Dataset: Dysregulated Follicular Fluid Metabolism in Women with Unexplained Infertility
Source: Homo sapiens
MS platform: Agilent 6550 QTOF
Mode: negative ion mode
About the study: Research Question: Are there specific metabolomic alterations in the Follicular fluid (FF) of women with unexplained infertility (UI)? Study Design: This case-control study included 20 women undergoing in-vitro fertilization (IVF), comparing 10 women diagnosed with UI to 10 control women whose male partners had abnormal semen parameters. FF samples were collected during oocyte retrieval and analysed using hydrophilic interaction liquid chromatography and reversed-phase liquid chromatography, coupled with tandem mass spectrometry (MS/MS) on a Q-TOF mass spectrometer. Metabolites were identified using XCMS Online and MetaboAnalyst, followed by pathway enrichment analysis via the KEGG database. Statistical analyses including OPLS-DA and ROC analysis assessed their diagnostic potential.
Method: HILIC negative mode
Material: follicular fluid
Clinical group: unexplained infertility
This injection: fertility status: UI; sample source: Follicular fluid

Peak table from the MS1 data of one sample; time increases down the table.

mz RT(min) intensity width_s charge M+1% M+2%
309.0786 13.54 7.9e2 18 - - -
238.0468 13.54 6.4e2 90 - - -
130.9946 13.54 5.1e2 45 - - -
291.0297 13.59 9.0e2 38 - - -
356.9878 13.59 6.0e2 104 - - -
433.1650 13.59 4.8e2 72 - - -
437.0719 13.59 4.6e2 13 - - -
450.0653 13.59 3.9e2 21 - - -
369.0971 13.59 3.7e2 11 - - -
502.0656 13.59 3.5e2 26 - - -
164.0312 13.59 3.4e2 23 - - -
450.0961 13.59 3.1e2 16 - - -
389.1119 13.62 1.2e3 20 - - -
217.0287 13.62 7.1e2 51 - - -
174.0533 13.62 6.8e2 27 - - -
236.0713 13.62 4.6e2 23 - - -
481.2203 13.62 4.1e2 31 - - -
367.1111 13.62 3.6e2 49 - - -
501.0604 13.62 3.6e2 27 - - -
254.0409 13.67 1.0e3 12 - - -
210.9250 13.67 9.8e2 11 - - -
153.0156 13.67 5.3e2 34 - - -
188.0520 13.67 4.7e2 26 - - -
401.0710 13.67 4.0e2 58 - - -
436.5640 13.67 4.0e2 12 - - -
305.0585 13.67 4.0e2 14 - - -
236.9861 13.67 4.0e2 31 - - -
198.9504 13.67 3.6e2 17 - - -
496.0641 13.67 3.4e2 21 - - -
429.0744 13.67 3.3e2 27 - - -
528.2182 13.67 3.1e2 14 - - -
245.0920 13.71 6.4e2 35 - - -
455.2058 13.71 6.3e2 100 - - -
317.0238 13.71 5.3e2 14 - - -
432.1239 13.71 4.5e2 18 - - -
210.9265 13.72 9.7e2 94 - - -
321.0665 13.72 5.7e2 12 - - -
375.8938 13.72 5.0e2 163 - - -
129.0521 13.72 4.5e2 26 - - -
187.9376 13.72 4.3e2 25 - - -
186.0352 13.72 4.3e2 10 - - -
296.0265 13.72 3.5e2 10 - - -
350.1172 13.74 7.5e2 26 - - -
333.1010 13.74 6.0e2 20 - - -
314.1407 13.74 5.9e2 93 - - -
405.1729 13.74 5.2e2 28 - - -
270.0357 13.74 3.6e2 34 - - -
252.0120 13.74 2.6e2 15 - - -
215.0260 13.79 7.9e2 60 - - -
383.1748 13.79 4.5e2 79 - - -
309.1082 13.79 3.5e2 8 - - -
474.1610 13.82 5.1e2 36 - - -
402.1328 13.86 8.1e2 14 - - -
335.1205 13.86 6.8e2 78 - - -
378.0885 13.86 5.3e2 96 - - -
177.9076 13.86 5.3e2 79 - - -
472.1598 13.86 2.6e2 16 - - -
237.0569 13.88 7.3e2 44 - - -
442.0957 13.88 6.1e2 14 - - -
135.8917 13.88 4.0e2 43 - - -
530.2425 13.88 3.6e2 15 - - -
234.9837 13.88 3.4e2 10 - - -
433.0602 13.88 3.4e2 14 - - -
254.0397 13.89 8.6e2 27 - - -
404.1383 13.89 3.8e2 18 - - -
437.1967 13.89 3.5e2 52 - - -
401.1242 13.93 7.9e2 59 - - -
342.0201 13.93 6.3e2 33 - - -
502.2013 13.93 4.7e2 83 - - -
516.5564 13.93 4.5e2 18 - - -
305.1119 13.93 3.8e2 12 - - -
339.1166 13.93 3.3e2 17 - - -
243.0574 13.93 3.1e2 18 - - -
108.0422 13.98 1.3e3 92 - - -
168.0238 13.98 6.9e2 22 - - -
309.0411 13.98 5.9e2 43 - - -
432.1320 13.98 4.7e2 13 - - -
212.9228 13.98 4.5e2 44 - - -
397.1647 13.98 4.3e2 41 - - -
369.0980 13.98 3.9e2 56 - - -
318.0911 13.98 3.8e2 11 - - -
731.0195 13.98 3.4e2 54 - - -
473.5659 13.98 3.2e2 45 - - -
255.0112 14.01 7.6e2 71 - - -
190.9949 14.01 7.5e2 200 - - -
317.0205 14.01 6.2e2 71 - - -
431.1149 14.01 6.1e2 30 - - -
461.1585 14.01 5.6e2 35 - - -
330.0743 14.01 5.3e2 33 - - -
217.1021 14.01 4.1e2 12 - - -
415.1016 14.01 3.8e2 34 - - -
450.0945 14.01 3.3e2 16 - - -
174.0384 14.05 1.4e3 92 - - -
375.8941 14.05 5.6e2 34 - - -
485.1745 14.05 3.7e2 44 - - -
194.9012 14.05 2.8e2 9 - - -
193.0459 14.07 9.4e2 16 - - -
306.0554 14.07 5.0e2 26 - - -
325.0549 14.07 4.2e2 12 - - -
192.0500 14.07 3.9e2 15 - - -
349.0773 14.07 3.8e2 33 - - -
110.0214 14.07 3.7e2 36 - - -
203.8279 14.07 2.8e2 7 - - -
250.0694 14.09 8.9e2 145 - - -
387.0975 14.09 4.8e2 109 - - -
367.0562 14.09 4.2e2 19 - - -
272.9306 14.09 3.5e2 32 - - -
436.0690 14.13 9.5e2 138 - - -
419.0727 14.13 5.7e2 83 - - -
126.0167 14.13 5.1e2 15 - - -
310.0846 14.13 4.1e2 14 - - -
501.0612 14.13 4.0e2 24 - - -
574.2729 14.13 3.9e2 24 - - -
262.0687 14.13 3.2e2 22 - - -
444.0942 14.13 3.1e2 20 - - -
232.9216 14.17 5.3e2 45 - - -
457.1796 14.17 4.6e2 93 - - -
186.0355 14.17 3.8e2 13 - - -
121.0265 14.17 3.5e2 26 - - -
510.0539 14.17 3.3e2 11 - - -
208.9292 14.21 1.1e3 119 - - -
374.0819 14.21 7.6e2 25 - - -
473.1698 14.21 6.7e2 133 - - -
255.0146 14.21 5.6e2 38 - - -
221.0579 14.21 4.9e2 30 - - -
369.0926 14.21 4.2e2 21 - - -
263.1024 14.21 3.7e2 13 - - -
203.7929 14.21 3.7e2 20 - - -
129.0517 14.21 3.5e2 15 - - -
233.0611 14.21 3.2e2 22 - - -
528.2167 14.21 2.9e2 17 - - -
171.0152 14.25 8.7e2 54 - - -
442.0661 14.25 7.6e2 37 - - -
334.1369 14.25 4.8e2 45 - - -
198.9494 14.25 4.0e2 27 - - -
475.1696 14.25 3.5e2 19 - - -
530.1993 14.26 6.9e2 99 - - -
558.1927 14.26 6.8e2 48 - - -
289.0628 14.26 6.6e2 63 - - -
232.9198 14.26 5.4e2 131 - - -
360.0929 14.26 4.1e2 18 - - -
305.0588 14.26 3.7e2 19 - - -
193.0501 14.30 9.1e2 16 - - -
299.9466 14.30 6.1e2 189 - - -
433.0597 14.30 4.2e2 29 - - -
153.0175 14.30 4.2e2 49 - - -
404.1339 14.30 4.1e2 15 - - -
325.1768 14.30 3.7e2 34 - - -
428.1189 14.30 3.1e2 15 - - -
361.0924 14.35 9.1e2 55 - - -
375.0959 14.35 7.9e2 88 - - -
237.0533 14.35 7.0e2 46 - - -
205.0310 14.35 6.8e2 84 - - -
328.0115 14.35 4.5e2 37 - - -
279.0338 14.35 4.1e2 50 - - -
279.0668 14.35 3.8e2 27 - - -
394.1006 14.35 3.6e2 12 - - -
518.0574 14.38 6.7e2 89 - - -
242.1708 14.38 4.7e2 70 - - -
474.1654 14.38 3.5e2 14 - - -
390.1188 14.42 9.8e2 271 - - -
176.8317 14.42 9.0e2 96 - - -
402.1258 14.42 6.5e2 20 - - -
375.0994 14.42 5.9e2 14 - - -
187.9375 14.42 5.1e2 37 - - -
436.5651 14.42 4.9e2 9 - - -
503.0692 14.42 3.6e2 35 - - -
209.0264 14.44 5.5e2 63 - - -
192.0553 14.44 4.4e2 13 - - -
219.0428 14.44 3.7e2 14 - - -
334.1401 14.44 3.4e2 15 - - -
402.1320 14.46 8.0e2 35 - - -
432.1261 14.46 5.4e2 32 - - -
229.1133 14.46 4.3e2 68 - - -
109.0259 14.46 4.3e2 20 - - -
132.0266 14.46 4.1e2 19 - - -
296.0260 14.46 3.7e2 35 - - -
118.9775 14.46 3.2e2 15 - - -
460.1633 14.46 2.9e2 12 - - -
263.0478 14.50 4.8e2 47 - - -
343.1040 14.50 4.7e2 146 - - -
437.1960 14.50 3.8e2 44 - - -
318.0877 14.50 3.8e2 30 - - -
502.0661 14.50 3.5e2 23 - - -
331.0685 14.54 1.1e3 9 - - -
217.0314 14.54 7.0e2 17 - - -
191.0145 14.54 6.7e2 36 - - -
134.0155 14.54 6.0e2 28 - - -
502.2027 14.54 5.4e2 34 - - -
360.0969 14.54 5.1e2 101 - - -
310.0897 14.54 4.8e2 34 - - -
187.0660 14.54 4.5e2 17 - - -
401.0739 14.54 4.4e2 49 - - -
203.8266 14.54 4.4e2 22 - - -
547.0683 14.54 4.2e2 75 - - -
276.9266 14.54 4.1e2 48 - - -
518.0519 14.54 4.0e2 24 - - -
318.0521 14.54 3.8e2 24 - - -
367.1122 14.54 3.4e2 33 - - -
515.0555 14.54 3.4e2 49 - - -
442.5643 14.54 3.4e2 23 - - -
350.1161 14.58 9.8e2 170 - - -
321.0710 14.58 7.3e2 70 - - -
196.0254 14.58 3.9e2 21 - - -
309.0777 14.62 7.7e2 22 - - -
335.1239 14.62 6.2e2 25 - - -
516.5597 14.62 5.2e2 47 - - -
298.0285 14.62 5.0e2 32 - - -
234.9842 14.62 4.4e2 31 - - -
101.0207 14.62 3.9e2 8 - - -
173.8383 14.62 3.3e2 14 - - -
339.0237 14.62 3.2e2 23 - - -
151.0375 14.62 3.0e2 15 - - -
146.0418 14.64 7.7e2 60 - - -
419.1183 14.64 6.7e2 138 - - -
442.0652 14.64 5.6e2 35 - - -
332.0675 14.64 4.1e2 13 - - -
196.8729 14.64 3.9e2 89 - - -
158.9753 14.64 3.9e2 51 - - -
157.8593 14.64 3.9e2 61 - - -
245.0920 14.65 6.7e2 66 - - -
211.9698 14.65 5.7e2 159 - - -
221.8979 14.65 5.3e2 52 - - -
383.1785 14.65 4.1e2 34 - - -
333.0659 14.65 3.8e2 14 - - -
472.1524 14.65 3.2e2 22 - - -
391.0917 14.67 1.0e3 71 - - -
171.0114 14.67 5.9e2 28 - - -
295.0281 14.67 3.2e2 25 - - -
193.0497 14.72 1.1e3 9 - - -
333.1009 14.72 7.1e2 27 - - -
437.0701 14.72 5.0e2 27 - - -
554.1137 14.72 4.9e2 36 - - -
309.1673 14.72 4.6e2 75 - - -
661.3174 14.72 3.4e2 14 - - -
188.0522 14.75 6.3e2 65 - - -
178.0266 14.75 4.6e2 16 - - -
330.0888 14.75 3.7e2 11 - - -
396.0944 14.79 3.0e2 23 - - -
297.0783 14.81 6.5e2 90 - - -
378.0853 14.81 5.2e2 72 - - -
370.1111 14.81 4.3e2 42 - - -
192.0551 14.81 3.5e2 18 - - -
449.0926 14.81 3.5e2 38 - - -
487.0560 14.85 7.7e2 46 - - -
402.1252 14.85 7.3e2 12 - - -
401.0713 14.85 3.3e2 31 - - -
474.1646 14.86 4.4e2 36 - - -
344.0339 14.86 3.9e2 26 - - -
415.1017 14.86 3.8e2 44 - - -
276.9254 14.86 3.6e2 30 - - -
164.0310 14.86 2.9e2 17 - - -
325.1816 14.86 2.9e2 19 - - -
261.0512 14.91 8.8e2 62 - - -
215.0214 14.91 5.9e2 17 - - -
255.0114 14.91 5.6e2 68 - - -
177.9091 14.91 4.9e2 14 - - -
365.0442 14.91 4.5e2 32 - - -
442.5618 14.91 3.7e2 21 - - -
354.1415 14.94 7.9e2 279 - - -
484.1085 14.94 6.0e2 28 - - -
218.0595 14.94 4.6e2 16 - - -
485.1762 14.94 4.0e2 31 - - -
121.0271 14.94 2.9e2 18 - - -
147.0061 14.98 8.5e2 94 - - -
187.0672 14.98 5.3e2 24 - - -
123.8981 14.98 5.1e2 60 - - -
401.1234 14.98 5.0e2 35 - - -
111.0421 14.98 4.5e2 26 - - -
516.5547 14.98 3.5e2 14 - - -
171.0154 15.00 8.4e2 14 - - -
471.1601 15.00 6.1e2 34 - - -
455.2054 15.00 5.8e2 115 - - -
270.9351 15.00 5.4e2 131 - - -
362.0975 15.00 4.2e2 6 - - -
428.1184 15.00 3.7e2 16 - - -
153.0144 15.00 3.1e2 10 - - -
277.0464 15.02 7.4e2 38 - - -
524.5606 15.02 5.8e2 35 - - -
134.0143 15.02 5.1e2 14 - - -
421.0900 15.02 4.9e2 28 - - -
130.9625 15.02 4.8e2 68 - - -
356.9885 15.02 4.3e2 97 - - -
474.1574 15.02 4.0e2 27 - - -
110.0215 15.02 3.9e2 31 - - -
501.0618 15.02 3.9e2 22 - - -
235.0028 15.02 3.2e2 9 - - -
219.0443 15.02 3.2e2 20 - - -
292.0976 15.03 5.8e2 46 - - -
196.0497 15.03 5.3e2 47 - - -
298.0749 15.03 4.6e2 7 - - -
433.0602 15.03 4.3e2 38 - - -
349.0821 15.03 4.1e2 25 - - -
404.1374 15.03 3.7e2 36 - - -
203.0521 15.05 9.1e2 32 - - -
116.9246 15.05 5.6e2 108 - - -
263.1015 15.05 4.6e2 66 - - -
387.0920 15.05 4.3e2 27 - - -
574.2710 15.05 3.8e2 67 - - -
193.0464 15.10 9.4e2 12 - - -
405.0970 15.10 4.9e2 20 - - -
299.0192 15.10 4.6e2 44 - - -
209.0241 15.10 4.1e2 15 - - -
405.1722 15.10 4.0e2 22 - - -
331.0985 15.13 1.2e3 34 - - -
273.0320 15.13 5.3e2 39 - - -
164.9234 15.13 4.9e2 108 - - -
101.0211 15.13 4.6e2 21 - - -
432.1220 15.13 3.8e2 11 - - -
137.0310 15.17 8.7e2 101 - - -
431.1165 15.17 8.0e2 57 - - -
431.1657 15.17 5.5e2 110 - - -
135.8914 15.17 4.7e2 55 - - -
166.0449 15.17 3.7e2 20 - - -
337.9202 15.19 8.7e2 35 - - -
174.0424 15.19 8.5e2 17 - - -
618.2953 15.19 3.3e2 41 - - -
403.1369 15.19 2.9e2 6 - - -
465.0640 15.21 7.1e2 19 - - -
217.1025 15.21 4.8e2 39 - - -
125.8959 15.21 4.3e2 17 - - -
530.2421 15.21 4.0e2 81 - - -
203.7948 15.22 5.8e2 118 - - -
354.1370 15.22 5.4e2 22 - - -
218.0624 15.26 7.7e2 80 - - -
254.0391 15.26 7.0e2 46 - - -
261.8874 15.26 5.0e2 110 - - -
188.0315 15.26 4.2e2 27 - - -
205.0304 15.31 6.2e2 34 - - -
310.0884 15.31 5.4e2 42 - - -
378.0862 15.31 4.8e2 10 - - -
136.0368 15.31 4.1e2 19 - - -
259.9155 15.31 3.9e2 21 - - -
475.1706 15.31 3.8e2 45 - - -
292.1000 15.31 3.4e2 24 - - -
225.0388 15.35 8.5e2 133 - - -
487.0554 15.35 7.5e2 43 - - -
314.1411 15.35 4.3e2 44 - - -
369.0932 15.35 4.3e2 26 - - -
243.0572 15.35 4.2e2 13 - - -
268.0802 15.35 3.8e2 22 - - -
325.0553 15.35 3.7e2 16 - - -
138.8555 15.35 3.6e2 24 - - -
256.0546 15.37 6.2e2 23 - - -
298.0265 15.37 6.0e2 74 - - -
318.0552 15.37 4.8e2 45 - - -
401.1230 15.37 4.5e2 39 - - -
405.1023 15.37 3.2e2 14 - - -
405.1739 15.37 2.9e2 23 - - -
215.0243 15.39 8.1e2 75 - - -
187.0645 15.39 5.6e2 7 - - -
518.0558 15.39 5.4e2 66 - - -
245.0923 15.39 5.3e2 22 - - -
220.1422 15.39 5.3e2 27 - - -
450.0661 15.39 4.8e2 13 - - -
278.0628 15.39 3.7e2 14 - - -
118.9765 15.39 3.5e2 35 - - -
444.0940 15.39 3.5e2 28 - - -
321.0709 15.40 7.4e2 51 - - -
558.1912 15.40 6.7e2 80 - - -
375.0910 15.40 5.9e2 17 - - -
306.0583 15.40 5.8e2 35 - - -
817.1319 15.40 5.0e2 138 - - -
317.0193 15.40 4.8e2 11 - - -
260.9140 15.40 2.9e2 12 - - -
618.2943 15.40 2.6e2 12 - - -
277.0497 15.42 6.1e2 13 - - -
179.0512 15.42 5.9e2 70 - - -
260.8101 15.42 4.3e2 14 - - -
442.0648 15.44 6.0e2 15 2 65 -
309.0426 15.44 6.0e2 79 - - -
297.0760 15.44 6.0e2 12 - - -
306.0533 15.44 4.1e2 35 - - -
209.0268 15.44 3.7e2 7 - - -
207.0303 15.44 3.5e2 9 - - -
267.0571 15.49 1.6e3 153 - - -
261.0512 15.49 8.2e2 46 - - -
292.0953 15.49 4.6e2 25 - - -
234.9844 15.49 4.5e2 22 - - -
421.0886 15.49 2.9e2 15 - - -
129.0158 15.53 9.6e2 156 - - -
333.1013 15.53 7.0e2 68 - - -
279.0679 15.53 4.5e2 22 - - -
186.0363 15.53 3.3e2 12 - - -
187.9375 15.53 2.5e2 10 - - -
201.8293 15.55 5.2e2 110 - - -
196.8722 15.55 4.5e2 38 - - -
328.0112 15.55 4.0e2 61 - - -
331.0647 15.57 1.2e3 76 - - -
343.0665 15.57 3.6e2 26 - - -
180.0261 15.57 3.2e2 20 - - -
361.0940 15.58 9.8e2 74 - - -
486.1078 15.58 6.3e2 272 - - -
433.0618 15.58 4.2e2 14 - - -
339.0263 15.58 4.1e2 26 - - -
234.0010 15.58 3.8e2 13 - - -
192.0539 15.58 2.9e2 14 - - -
164.0315 15.58 2.9e2 12 - - -
217.0289 15.60 7.5e2 38 - - -
205.0309 15.60 6.4e2 68 - - -
